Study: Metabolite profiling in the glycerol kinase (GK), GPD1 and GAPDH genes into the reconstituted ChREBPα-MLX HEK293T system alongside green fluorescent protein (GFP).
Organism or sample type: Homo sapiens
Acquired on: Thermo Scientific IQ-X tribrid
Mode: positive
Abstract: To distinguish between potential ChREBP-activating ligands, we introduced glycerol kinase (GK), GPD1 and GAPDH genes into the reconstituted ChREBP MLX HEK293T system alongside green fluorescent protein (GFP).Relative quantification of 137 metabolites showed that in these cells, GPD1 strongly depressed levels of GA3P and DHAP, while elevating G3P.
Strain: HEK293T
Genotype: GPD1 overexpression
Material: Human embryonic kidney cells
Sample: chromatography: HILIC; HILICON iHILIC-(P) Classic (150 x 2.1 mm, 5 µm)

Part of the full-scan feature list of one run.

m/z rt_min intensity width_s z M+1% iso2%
115.050 7.40 5.5e5 9 - - -
264.143 7.40 4.1e5 7 - - -
797.202 7.40 3.9e5 6 - - -
154.059 7.40 3.0e5 6 - - -
131.678 7.40 2.8e5 10 - - -
132.478 7.40 2.4e5 10 - - -
87.079 7.40 1.8e5 9 - - -
520.250 7.42 3.1e5 6 - - -
260.172 7.42 1.1e5 9 - - -
296.066 7.45 6.4e5 9 - - -
219.134 7.45 6.2e5 7 - - -
280.092 7.45 3.1e5 7 - - -
523.199 7.45 1.8e5 6 - - -
295.114 7.45 1.4e5 6 - - -
259.207 7.45 7.8e4 6 - - -
257.020 7.45 7.1e4 6 - - -
184.074 7.47 1.5e5 6 - - -
84.046 7.50 4.5e5 16 - - -
106.050 7.52 1.0e5 6 - - -
233.059 7.54 6.3e5 7 - - -
436.150 7.54 5.8e5 6 - - -
190.071 7.54 5.5e5 17 - - -
162.022 7.54 2.5e5 7 - - -
401.215 7.54 1.8e5 7 - - -
124.087 7.54 1.6e5 4 - - -
922.258 7.57 2.9e5 6 - - -
233.077 7.59 5.4e5 7 - - -
146.607 7.59 2.2e5 9 - - -
87.055 7.62 6.2e5 10 - - -
436.053 7.64 4.2e5 14 - - -
147.548 7.64 4.0e5 7 - - -
85.028 7.64 3.6e5 12 - - -
185.033 7.64 3.6e5 9 - - -
149.058 7.66 5.8e5 12 - - -
387.199 7.69 4.5e5 6 - - -
199.181 7.69 4.3e5 32 - - -
289.238 7.69 3.3e5 12 - - -
171.076 7.69 2.6e5 6 - - -
196.044 7.69 1.9e5 6 - - -
92.037 7.69 1.8e5 16 - - -
249.054 7.71 5.9e5 6 - - -
428.037 7.71 3.8e5 6 - - -
166.028 7.71 3.6e5 4 - - -
130.086 7.71 3.3e5 6 - - -
73.902 7.71 3.1e5 4 - - -
690.114 7.71 2.7e5 4 - - -
74.096 7.71 2.2e5 7 - - -
349.118 7.71 2.1e5 6 - - -
99.055 7.71 2.0e5 16 - - -
524.059 7.71 1.8e5 4 - - -
81.045 7.71 1.7e5 6 - - -
189.123 7.71 1.7e5 6 - - -
430.230 7.71 1.6e5 4 - - -
204.123 7.71 1.5e5 15 - - -
298.097 7.71 1.5e5 16 - - -
115.070 7.71 1.2e5 10 - - -
171.113 7.74 5.4e5 24 - - -
347.193 7.74 5.2e5 6 - - -
332.563 7.74 4.4e5 6 - - -
136.062 7.74 3.8e5 12 - - -
159.077 7.74 3.2e5 17 - - -
162.113 7.76 5.7e5 9 - - -
405.210 7.76 3.5e5 9 - - -
473.120 7.76 2.6e5 7 - - -
450.184 7.76 7.5e4 9 - - -
238.092 7.76 6.7e4 12 - - -
190.119 7.81 3.4e5 9 - - -
176.056 7.81 1.9e5 9 - - -
242.077 7.81 1.5e5 9 - - -
173.092 7.81 1.1e5 12 - - -
246.145 7.81 8.2e4 7 - - -
391.183 7.81 5.3e4 7 - - -
116.034 7.84 5.1e5 6 - - -
72.044 7.84 3.8e5 10 - - -
950.599 7.84 2.0e5 10 3 220 -
74.024 7.84 1.1e5 7 - - -
91.052 7.84 7.6e4 10 - - -
115.050 7.84 6.2e4 12 - - -
214.012 7.84 5.3e4 7 - - -
269.108 7.84 4.1e4 10 - - -
346.048 7.86 5.6e5 9 1 13 8
88.039 7.86 4.9e5 10 - - -
951.157 7.86 2.7e5 6 - - -
951.046 7.86 2.4e5 6 - - -
98.060 7.86 1.9e5 7 - - -
341.219 7.86 9.0e4 9 - - -
133.105 7.86 5.6e4 10 - - -
70.037 7.86 4.9e4 9 - - -
288.119 7.86 4.6e4 9 - - -
207.124 7.86 4.4e4 12 - - -
79.042 7.86 3.9e4 12 - - -
149.023 7.86 3.8e4 12 - - -
179.064 7.86 3.3e4 12 - - -
127.087 7.86 3.3e4 13 - - -
950.710 7.89 4.7e5 6 - - -
275.053 7.89 3.8e5 6 - - -
361.101 7.89 3.7e5 6 - - -
950.823 7.89 3.5e5 6 - - -
194.085 7.89 3.4e5 9 1 10 -
132.080 7.89 3.4e5 9 - - -
105.068 7.89 2.9e5 7 - - -
315.159 7.89 2.0e5 6 - - -
126.022 7.89 2.0e5 13 - - -
80.050 7.89 1.9e5 7 - - -
359.193 7.89 1.7e5 7 - - -
292.103 7.89 1.5e5 6 - - -
146.118 7.89 1.5e5 12 - - -
387.153 7.89 1.5e5 7 - - -
329.194 7.89 1.4e5 7 - - -
286.151 7.89 1.1e5 6 - - -
426.209 7.89 9.3e4 6 - - -
438.014 7.89 9.1e4 9 - - -
114.055 7.89 9.1e4 97 - - -
456.202 7.89 8.6e4 6 - - -
170.093 7.89 8.3e4 13 - - -
401.215 7.89 8.0e4 7 - - -
176.103 7.89 7.8e4 7 - - -
343.165 7.89 6.9e4 6 - - -
202.180 7.89 6.8e4 16 - - -
150.055 7.89 6.6e4 10 - - -
305.135 7.89 6.3e4 7 - - -
157.074 7.89 5.8e4 6 - - -
373.209 7.89 5.0e4 10 - - -
82.065 7.89 4.9e4 7 - - -
460.241 7.89 4.8e4 12 - - -
112.087 7.89 4.6e4 12 - - -
151.097 7.89 4.6e4 13 - - -
157.097 7.89 4.2e4 12 - - -
136.076 7.89 4.2e4 18 - - -
188.176 7.89 4.1e4 12 - - -
138.066 7.89 4.0e4 13 - - -
103.791 7.89 3.6e4 6 - - -
304.162 7.91 4.0e5 7 - - -
131.082 7.91 3.1e5 7 - - -
377.204 7.91 2.8e5 7 - - -
249.108 7.91 2.6e5 7 - - -
164.055 7.91 1.8e5 6 - - -
355.235 7.91 1.8e5 6 - - -
230.104 7.91 1.2e5 9 - - -
362.084 7.91 1.0e5 7 - - -
289.977 7.91 9.1e4 12 - - -
951.379 7.91 8.2e4 7 - - -
250.051 7.91 7.9e4 9 - - -
260.115 7.91 7.1e4 6 - - -
246.080 7.91 7.1e4 7 - - -
180.062 7.91 5.9e4 6 - - -
148.074 7.91 5.7e4 6 - - -
193.998 7.91 5.4e4 6 - - -
141.066 7.91 4.8e4 12 - - -
147.113 7.91 3.8e4 12 - - -
101.060 7.94 4.0e5 6 - - -
146.027 7.94 3.5e5 10 - - -
428.180 7.94 2.8e5 6 - - -
152.049 7.94 2.8e5 6 - - -
219.098 7.94 2.1e5 10 - - -
246.181 7.94 2.0e5 9 - - -
100.076 7.94 1.9e5 8 - - -
271.104 7.94 7.3e4 11 - - -
315.143 7.96 1.5e5 6 - - -
230.186 7.96 9.1e4 9 - - -
150.076 7.96 3.9e4 6 - - -
439.976 7.99 4.1e5 10 - - -
427.107 7.99 4.1e5 9 1 12 -
411.166 7.99 2.5e5 8 - - -
395.162 7.99 2.4e5 12 - - -
389.122 7.99 2.3e5 6 - - -
235.634 7.99 1.7e5 8 - - -
353.124 7.99 1.0e5 6 - - -
441.176 7.99 6.9e4 9 - - -
452.188 7.99 6.5e4 11 - - -
120.102 8.01 3.4e5 21 - - -
91.784 8.01 2.4e5 8 - - -
320.037 8.01 2.4e5 6 - - -
91.786 8.01 1.9e5 8 - - -
405.096 8.01 1.6e5 9 - - -
184.733 8.01 1.3e5 13 - - -
183.417 8.01 1.3e5 13 - - -
432.016 8.01 1.1e5 6 - - -
254.019 8.01 1.0e5 10 - - -
186.053 8.01 9.7e4 10 - - -
238.045 8.01 9.0e4 6 - - -
578.227 8.01 8.4e4 6 - - -
345.106 8.01 7.8e4 6 - - -
369.119 8.01 5.9e4 9 - - -
71.073 8.01 5.8e4 12 - - -
184.061 8.04 6.5e5 10 - - -
367.167 8.04 3.4e5 8 - - -
184.088 8.04 3.2e5 13 - - -
431.119 8.04 1.1e5 6 - - -
491.158 8.04 6.1e4 15 - - -
125.000 8.06 5.0e5 13 - - -
130.061 8.06 9.7e4 10 - - -
276.156 8.06 6.2e4 7 - - -
309.129 8.09 6.3e5 7 1 10 -
102.091 8.09 3.1e5 13 - - -
378.069 8.09 2.5e5 9 - - -
184.091 8.09 2.4e5 12 - - -
394.043 8.09 1.8e5 10 - - -
80.974 8.09 4.0e4 13 - - -
363.077 8.11 1.9e5 10 - - -
